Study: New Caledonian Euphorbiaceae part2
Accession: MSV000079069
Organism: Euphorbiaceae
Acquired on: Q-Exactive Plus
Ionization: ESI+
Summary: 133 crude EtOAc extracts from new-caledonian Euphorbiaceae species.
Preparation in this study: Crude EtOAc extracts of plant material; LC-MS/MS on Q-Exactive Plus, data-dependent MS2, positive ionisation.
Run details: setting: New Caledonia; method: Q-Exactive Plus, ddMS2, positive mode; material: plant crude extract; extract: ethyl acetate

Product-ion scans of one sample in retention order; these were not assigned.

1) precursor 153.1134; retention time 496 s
59.061 40
68.050 72
69.045 64
70.066 203
71.061 62
72.045 44
72.081 56
83.061 57
84.056 27
85.076 150
95.061 168
96.081 29
97.076 52
109.076 71
110.072 272
111.055 30
111.080 144
111.092 240
112.087 661
113.107 41
122.071 35
126.103 48
136.087 278
137.107 34
153.113 999

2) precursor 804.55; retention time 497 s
171.005 246
189.016 360
190.019 56
301.141 824
302.144 273
413.266 999
414.270 489
415.273 49

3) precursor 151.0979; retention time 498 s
56.050 27
67.030 42
68.050 153
69.045 132
70.066 45
81.045 31
82.066 56
83.061 102
84.056 52
85.076 28
93.045 31
93.070 31
95.061 36
96.081 26
97.076 59
107.061 33
109.065 36
109.076 176
110.072 454
111.079 623
112.082 29
122.071 64
123.092 30
124.087 161
134.071 126
135.092 43
151.098 999

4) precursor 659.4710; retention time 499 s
375.199 31
376.203 9
659.471 999

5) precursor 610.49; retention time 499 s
89.060 101
311.295 999
312.298 142

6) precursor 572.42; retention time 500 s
236.149 44
287.146 33
288.150 8
572.422 999

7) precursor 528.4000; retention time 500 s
243.120 23
528.396 999

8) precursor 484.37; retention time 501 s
81.070 8
95.086 12
107.086 8
109.102 13
119.086 9
133.101 19
135.117 13
159.117 8
189.164 9
191.179 13
199.095 12
201.164 9
484.369 999

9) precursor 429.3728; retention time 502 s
57.071 182
69.071 48
71.086 136
81.070 53
85.102 82
95.086 60
109.102 41
149.096 103
163.112 139
164.083 85
165.091 999
166.094 64
175.112 55
177.091 125
191.107 128
205.122 121
219.138 52
311.294 121

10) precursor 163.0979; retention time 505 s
54.035 972
81.045 799
81.070 39
82.053 51
95.061 122
97.076 45
107.086 69
113.964 69
120.056 52
121.064 84
121.076 67
122.071 970
123.079 62
136.087 372
140.082 61
163.098 999

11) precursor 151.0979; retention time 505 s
56.050 44
67.030 55
68.050 166
69.045 153
70.066 53
81.045 33
82.066 60
83.061 98
84.056 60
93.045 41
94.065 30
95.061 44
97.076 61
107.061 35
109.065 47
109.076 205
110.072 553
111.056 29
111.079 661
122.071 87
124.087 191
134.071 143
135.092 51
135.104 32
151.098 999

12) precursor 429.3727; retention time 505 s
57.071 214
69.070 89
71.086 154
81.070 83
83.086 61
85.102 90
95.086 88
109.101 65
149.096 95
163.112 152
164.083 69
165.091 999
166.095 76
173.133 43
175.113 54
177.091 113
187.112 42
191.107 119
205.122 143
219.138 52
311.294 356

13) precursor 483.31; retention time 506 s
81.070 50
89.060 172
95.086 54
109.026 101
159.009 999

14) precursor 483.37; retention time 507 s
89.060 25
95.086 7
109.026 19
133.086 6
158.000 7
159.009 159
483.366 999

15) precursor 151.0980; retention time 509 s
56.050 44
58.066 32
67.030 64
68.050 158
69.045 152
70.066 50
81.045 30
82.066 66
83.061 128
84.056 65
93.045 33
93.070 27
94.066 35
95.061 58
97.076 70
107.060 33
109.065 40
109.076 179
110.072 534
111.056 32
111.080 630
122.072 79
123.092 33
124.087 191
134.071 143
135.092 51
135.104 29
151.098 999

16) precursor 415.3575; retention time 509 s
57.071 534
69.071 391
71.086 446
81.070 999
83.086 429
85.102 222
93.070 228
95.086 998
97.102 503
107.086 325
109.102 515
116.053 203
119.086 194
121.101 304
123.117 299
133.101 263
135.117 315
145.101 223
147.117 309
149.133 219
157.101 250
159.117 401
163.148 193
173.133 201
175.112 688
379.335 247
397.346 638
415.357 684

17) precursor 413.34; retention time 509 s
55.055 135
57.071 433
69.071 358
71.086 385
81.070 866
83.086 360
85.102 215
93.070 294
95.086 706
97.102 351
107.086 328
109.065 168
109.102 480
111.117 177
119.086 143
121.102 355
123.117 323
133.101 174
135.117 578
137.060 999
149.133 299
163.148 293
173.096 381
177.164 247
191.107 223
261.258 280
289.253 209
301.140 137

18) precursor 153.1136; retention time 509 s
56.050 43
58.066 45
59.061 46
68.050 69
69.045 54
70.066 176
71.061 73
72.045 72
72.081 52
83.061 63
85.077 161
95.061 190
96.081 27
97.077 66
109.076 95
110.072 222
111.080 143
111.092 295
112.087 640
113.071 33
113.108 44
122.072 30
126.103 55
135.092 32
136.087 396
137.107 44
153.113 999

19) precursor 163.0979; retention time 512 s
54.035 809
81.045 712
82.053 47
95.061 127
97.076 56
107.086 57
113.964 49
120.056 50
121.064 86
121.076 70
122.072 999
123.080 80
136.087 418
140.082 58
146.071 41
163.098 986

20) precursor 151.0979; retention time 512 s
56.050 43
67.030 44
68.050 159
69.045 170
70.066 54
81.045 32
82.066 67
83.061 114
84.056 59
93.045 38
94.065 34
95.061 43
97.076 66
107.061 39
108.056 28
109.066 29
109.077 189
110.072 547
111.056 31
111.080 645
112.083 33
122.072 75
123.092 30
124.087 195
134.071 155
135.092 58
151.098 999

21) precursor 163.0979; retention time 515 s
54.035 809
81.045 721
82.053 47
95.061 117
97.076 51
107.086 40
113.964 40
121.064 86
121.076 59
122.071 999
123.079 68
136.087 412
140.082 54
163.098 958

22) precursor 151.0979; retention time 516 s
56.050 41
67.030 63
68.033 27
68.050 152
69.045 144
70.066 41
81.045 31
82.066 56
83.061 112
84.056 70
93.045 43
93.070 26
95.061 53
97.076 66
107.061 35
109.065 41
109.076 183
110.072 499
111.055 28
111.079 640
112.082 26
122.071 71
123.092 39
124.087 183
134.071 124
135.092 58
151.098 999

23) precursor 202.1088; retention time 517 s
79.030 48
93.045 65
102.092 41
120.056 155
121.064 54
134.072 52
145.101 53
161.082 999
162.088 63
179.093 69
202.109 178

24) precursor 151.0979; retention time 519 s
56.050 38
67.030 70
68.050 145
69.045 136
70.066 44
81.045 29
82.066 56
83.061 126
84.056 54
85.077 28
93.045 40
94.065 29
95.061 48
97.077 69
107.061 40
109.066 34
109.077 188
110.072 517
111.056 29
111.080 666
112.083 37
122.071 75
123.092 32
124.087 183
134.071 141
135.092 63
151.098 999

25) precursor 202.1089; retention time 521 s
79.030 53
93.045 64
120.056 161
121.064 57
134.072 50
145.101 41
161.082 999
162.089 62
175.098 49
179.092 55
202.109 207

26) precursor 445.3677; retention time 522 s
55.055 301
57.071 683
64.018 180
67.055 139
69.070 930
71.086 463
81.070 541
83.086 698
85.102 257
93.070 264
95.086 514
97.102 404
107.086 323
109.101 325
111.081 122
111.117 277
121.101 214
123.117 170
135.117 209
137.060 169
139.075 999
149.132 189
151.075 179
163.148 189
165.055 235
165.091 387
177.091 133
203.107 130

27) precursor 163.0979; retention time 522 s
54.035 846
81.045 692
82.053 43
95.061 124
97.076 47
113.964 90
121.064 77
121.076 59
122.072 954
123.079 66
136.087 445
140.082 54
146.071 41
163.098 999

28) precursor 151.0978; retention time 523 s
56.050 42
67.030 71
68.050 128
69.045 147
70.066 42
81.045 25
82.066 64
83.061 114
84.056 51
93.045 34
94.066 31
95.061 61
97.076 62
107.061 35
109.076 181
110.072 526
111.056 27
111.079 624
112.083 32
122.071 76
123.092 30
124.087 176
134.071 142
135.092 69
151.098 999

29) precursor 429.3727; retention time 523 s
57.071 496
69.070 528
71.086 527
81.070 999
83.086 423
85.102 326
93.070 248
95.086 846
97.102 303
107.086 352
109.101 450
111.117 212
121.101 246
123.117 255
133.101 248
135.117 349
145.101 212
147.117 280
149.096 195
157.101 300
159.117 386
163.111 286
165.091 843
175.112 690
311.295 363
393.352 317
411.361 513
429.373 845

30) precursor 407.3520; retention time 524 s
55.055 56
57.071 329
67.055 56
69.071 274
71.086 233
81.070 307
83.086 254
85.102 120
89.060 283
95.086 385
97.102 180
99.045 999
107.086 102
109.102 214
111.117 115
119.086 43
121.101 113
123.117 51
125.060 864
133.101 99
137.060 58
141.055 311
147.117 44
163.113 42
175.112 87
193.122 50
389.340 95

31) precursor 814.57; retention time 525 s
447.219 54
461.234 95
462.239 78
507.280 82
508.281 50
534.265 258
535.272 999
536.275 581
537.277 70

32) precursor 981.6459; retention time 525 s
81.071 79
101.072 40
229.121 76
257.079 124
272.103 44
297.183 98
395.181 42
409.200 999
410.202 185
477.263 547
478.263 126
545.321 92
627.363 40
685.377 98
699.359 46
981.638 108

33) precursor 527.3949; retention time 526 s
57.071 7
64.069 43
64.073 15
71.086 7
85.102 7
89.060 127
133.086 49
243.122 15
527.393 999

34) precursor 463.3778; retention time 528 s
55.055 200
57.071 534
67.055 99
69.070 608
71.050 468
71.086 446
81.070 329
83.086 442
85.101 234
89.060 183
93.070 56
95.086 326
97.102 408
99.044 95
107.086 100
109.102 258
111.117 250
123.117 222
125.060 999
127.039 536
137.060 631
139.075 126
151.075 57
161.133 56
167.070 351
177.091 119
179.070 116
312.298 133

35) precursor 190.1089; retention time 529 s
66.034 67
67.030 112
80.050 184
81.045 85
81.070 42
83.061 58
95.060 65
95.086 58
107.061 304
108.056 133
109.076 100
110.071 113
111.079 59
121.076 42
122.071 164
124.087 58
132.055 65
133.101 67
136.086 59
147.066 59
148.087 504
149.082 999
150.089 208
150.102 63
163.098 156
167.006 75
173.082 142
190.108 493

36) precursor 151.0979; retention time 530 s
56.050 40
67.030 92
68.033 33
68.050 144
69.045 129
70.066 42
81.045 40
82.066 62
83.061 117
84.056 72
93.045 40
94.066 28
95.061 55
97.077 65
107.061 32
109.065 31
109.076 193
110.072 515
111.055 29
111.079 688
112.083 32
122.072 55
123.092 34
124.087 177
134.071 133
135.092 72
151.098 999

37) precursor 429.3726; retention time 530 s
55.055 53
57.071 231
69.070 108
71.086 174
81.070 95
83.086 82
85.102 100
95.086 129
97.102 55
109.101 71
123.117 41
149.096 111
159.117 64
163.111 156
164.083 104
165.091 999
166.094 68
175.112 72
177.091 133
191.106 152
205.122 138
219.137 53
311.293 62

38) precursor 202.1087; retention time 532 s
79.030 42
93.045 50
120.056 170
121.064 44
134.071 51
161.082 999
162.088 61
179.093 54
202.109 178

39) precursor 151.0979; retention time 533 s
56.050 36
58.066 28
67.030 77
68.033 30
68.050 127
69.045 122
70.066 39
81.045 33
82.066 59
83.061 105
84.056 60
93.045 38
94.066 29
95.061 45
97.076 69
107.061 29
108.056 27
109.076 176
110.072 517
111.079 619
111.091 78
112.083 26
122.071 62
123.092 27
124.087 176
134.071 127
135.092 70
151.098 999

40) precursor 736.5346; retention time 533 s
58.066 97
144.102 191
145.105 42
162.113 46
236.149 999
237.152 374
238.154 44
456.368 96
457.371 135
474.378 178
475.382 280
476.384 68
479.356 67
482.308 67
496.363 42
497.367 96
736.532 683

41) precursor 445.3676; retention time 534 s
55.055 204
57.071 531
67.055 145
69.070 920
71.086 485
81.070 504
83.086 600
85.102 243
93.070 229
95.086 531
97.102 521
107.086 313
109.101 347
111.081 158
111.117 257
121.101 212
123.117 124
135.117 210
137.060 147
139.075 999
149.133 205
151.075 191
163.148 162
165.055 285
165.091 344
177.091 160
193.086 91
203.107 104

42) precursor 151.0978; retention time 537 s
56.050 40
58.066 27
67.030 68
68.033 29
68.050 139
69.045 132
70.066 43
81.045 32
82.066 63
83.061 112
84.056 70
93.045 35
94.066 31
95.061 52
97.076 62
107.061 33
109.076 186
110.072 563
111.079 661
112.082 26
122.071 73
123.092 40
124.087 188
134.071 142
135.092 72
151.098 999

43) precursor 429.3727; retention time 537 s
57.071 289
69.070 164
71.086 227
81.070 132
83.086 92
85.102 154
93.070 54
95.086 180
97.102 103
107.086 55
109.101 118
111.117 62
121.101 69
123.081 68
135.117 55
145.101 54
147.117 56
149.096 136
159.117 70
163.112 179
164.083 72
165.091 999
166.094 67
175.112 133
177.091 109
177.128 57
191.107 114
205.122 131

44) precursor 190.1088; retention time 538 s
66.034 99
67.030 145
68.050 50
80.050 225
81.045 73
83.061 78
95.061 53
105.070 48
107.061 391
108.056 125
109.076 79
110.071 88
111.079 66
122.072 209
124.087 96
132.056 52
133.101 72
136.087 54
147.066 81
148.087 535
149.082 999
150.090 215
150.103 82
163.098 159
167.006 70
173.082 175
174.102 59
190.108 468

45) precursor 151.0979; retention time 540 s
56.050 41
58.066 28
67.030 98
68.033 43
68.050 112
69.045 143
70.066 41
82.066 53
83.061 106
84.056 60
93.045 31
95.061 58
97.076 56
107.061 35
109.064 26
109.077 170
110.072 514
111.080 638
122.071 67
123.092 39
124.087 185
134.071 136
135.092 82
151.098 999

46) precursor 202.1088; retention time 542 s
79.030 51
93.045 44
120.056 167
121.064 42
134.071 50
161.082 999
162.087 75
175.098 43
179.093 58
202.109 180

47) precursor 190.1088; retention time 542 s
66.034 104
67.030 192
80.050 237
81.045 82
83.061 67
95.061 63
107.061 364
108.056 184
108.064 52
109.076 109
110.072 105
111.079 75
121.076 70
122.071 180
124.087 85
133.101 69
134.071 64
136.087 61
147.066 63
148.087 558
149.082 999
150.089 251
150.102 66
162.102 53
163.098 192
167.006 84
173.082 183
190.108 572

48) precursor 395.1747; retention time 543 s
69.071 61
95.086 48
98.097 999
99.100 54
182.154 158
311.117 499
312.118 60

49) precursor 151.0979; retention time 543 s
56.050 44
67.030 86
68.033 43
68.050 145
69.045 132
70.066 42
81.045 34
82.066 57
83.061 105
84.056 64
93.045 35
94.066 35
95.061 55
97.076 63
107.061 37
109.076 198
110.072 528
111.079 631
111.091 93
122.071 71
123.092 41
124.087 179
134.071 120
135.092 84
151.098 999

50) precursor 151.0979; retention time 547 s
56.050 40
58.066 30
67.030 87
68.033 49
68.050 124
69.045 122
70.066 41
81.045 33
82.066 53
83.061 109
84.056 73
94.065 35
95.061 51
97.076 65
107.061 39
109.076 194
110.072 492
111.079 697
112.083 34
122.072 60
123.092 37
124.087 190
134.071 120
135.092 87
151.098 999

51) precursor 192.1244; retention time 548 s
56.050 128
59.061 114
68.050 132
81.045 99
83.061 150
95.061 163
97.076 133
107.086 96
109.076 354
110.072 518
111.080 161
111.092 114
112.087 182
122.071 115
124.087 169
133.101 92
134.071 232
135.117 153
136.087 140
148.087 128
149.082 621
150.102 438
151.098 538
152.105 193
161.082 99
165.113 91
175.098 479
192.124 999
